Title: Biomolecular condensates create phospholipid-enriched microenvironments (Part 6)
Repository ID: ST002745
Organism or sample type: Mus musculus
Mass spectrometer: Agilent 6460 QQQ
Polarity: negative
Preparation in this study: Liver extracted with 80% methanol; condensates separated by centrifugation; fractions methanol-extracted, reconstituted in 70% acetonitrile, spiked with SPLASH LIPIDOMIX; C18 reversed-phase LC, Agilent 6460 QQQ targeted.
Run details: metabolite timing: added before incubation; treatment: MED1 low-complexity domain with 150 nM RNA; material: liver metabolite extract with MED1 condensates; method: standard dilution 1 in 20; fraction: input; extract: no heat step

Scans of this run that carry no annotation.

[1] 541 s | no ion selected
255.2000(100)

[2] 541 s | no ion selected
288.2900(100)

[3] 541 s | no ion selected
241.2000(100)

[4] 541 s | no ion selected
241.0000(100)

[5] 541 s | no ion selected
255.2000(100)

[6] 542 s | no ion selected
255.2000(100)

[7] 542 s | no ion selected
255.2000(100)

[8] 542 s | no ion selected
255.2000(100)

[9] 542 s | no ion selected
288.2900(100)

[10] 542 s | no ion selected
241.2000(100)

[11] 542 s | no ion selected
241.0000(100)

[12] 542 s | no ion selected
255.2000(100)

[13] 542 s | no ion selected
255.2000(100)

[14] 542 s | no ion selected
255.2000(100)

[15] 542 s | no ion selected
255.2000(100)

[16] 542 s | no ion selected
288.2900(100)

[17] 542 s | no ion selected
241.2000(100)

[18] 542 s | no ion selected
241.0000(100)

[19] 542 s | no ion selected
255.2000(100)

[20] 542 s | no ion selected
255.2000(100)

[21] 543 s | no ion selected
255.2000(100)

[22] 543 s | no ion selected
255.2000(100)

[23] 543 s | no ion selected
288.2900(100)

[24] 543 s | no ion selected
241.2000(100)

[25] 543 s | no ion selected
241.0000(100)

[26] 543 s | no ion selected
255.2000(100)

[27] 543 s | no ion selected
255.2000(100)

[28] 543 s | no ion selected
255.2000(100)

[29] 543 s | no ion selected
255.2000(100)

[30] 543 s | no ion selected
288.2900(100)

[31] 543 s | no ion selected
241.2000(100)

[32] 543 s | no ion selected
241.0000(100)

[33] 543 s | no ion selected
255.2000(100)

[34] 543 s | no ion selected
255.2000(100)

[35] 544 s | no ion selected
255.2000(100)

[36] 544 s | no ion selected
255.2000(100)

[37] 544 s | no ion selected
288.2900(100)

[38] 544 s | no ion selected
241.2000(100)

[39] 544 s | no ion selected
241.0000(100)

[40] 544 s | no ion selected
255.2000(100)

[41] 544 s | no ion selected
255.2000(100)

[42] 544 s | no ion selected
255.2000(100)

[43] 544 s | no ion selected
255.2000(100)

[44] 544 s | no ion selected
288.2900(100)

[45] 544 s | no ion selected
241.2000(100)

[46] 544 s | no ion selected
241.0000(100)

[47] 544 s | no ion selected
255.2000(100)

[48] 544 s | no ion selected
255.2000(100)

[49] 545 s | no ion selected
255.2000(100)

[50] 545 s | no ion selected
255.2000(100)

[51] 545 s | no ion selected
288.2900(100)

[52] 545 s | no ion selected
241.2000(100)

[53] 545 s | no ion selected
241.0000(100)

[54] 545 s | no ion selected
255.2000(100)

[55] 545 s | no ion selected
255.2000(100)

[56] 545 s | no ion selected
255.2000(100)

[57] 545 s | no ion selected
255.2000(100)

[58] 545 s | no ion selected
288.2900(100)

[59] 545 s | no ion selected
241.2000(100)

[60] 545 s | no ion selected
241.0000(100)

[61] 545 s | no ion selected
255.2000(100)

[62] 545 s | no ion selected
255.2000(100)

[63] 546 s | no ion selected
255.2000(100)

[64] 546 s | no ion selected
255.2000(100)

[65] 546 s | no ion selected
288.2900(100)

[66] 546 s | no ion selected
241.2000(100)

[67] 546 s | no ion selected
241.0000(100)

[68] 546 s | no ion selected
255.2000(100)

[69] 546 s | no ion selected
255.2000(100)

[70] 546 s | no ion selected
255.2000(100)

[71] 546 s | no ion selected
255.2000(100)

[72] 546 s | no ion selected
288.2900(100)

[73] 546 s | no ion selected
241.2000(100)

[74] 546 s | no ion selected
241.0000(100)

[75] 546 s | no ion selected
255.2000(100)

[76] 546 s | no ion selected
255.2000(100)

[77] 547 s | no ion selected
255.2000(100)

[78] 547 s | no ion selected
255.2000(100)

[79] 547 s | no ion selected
288.2900(100)

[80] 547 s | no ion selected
241.2000(100)

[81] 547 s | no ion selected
241.0000(100)

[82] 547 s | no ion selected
255.2000(100)

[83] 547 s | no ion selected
255.2000(100)

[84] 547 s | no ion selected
255.2000(100)

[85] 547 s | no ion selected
255.2000(100)

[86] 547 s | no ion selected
288.2900(100)

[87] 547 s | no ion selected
241.2000(100)

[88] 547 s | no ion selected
241.0000(100)

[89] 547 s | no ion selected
255.2000(100)

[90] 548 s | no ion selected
255.2000(100)

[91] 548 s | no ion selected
255.2000(100)
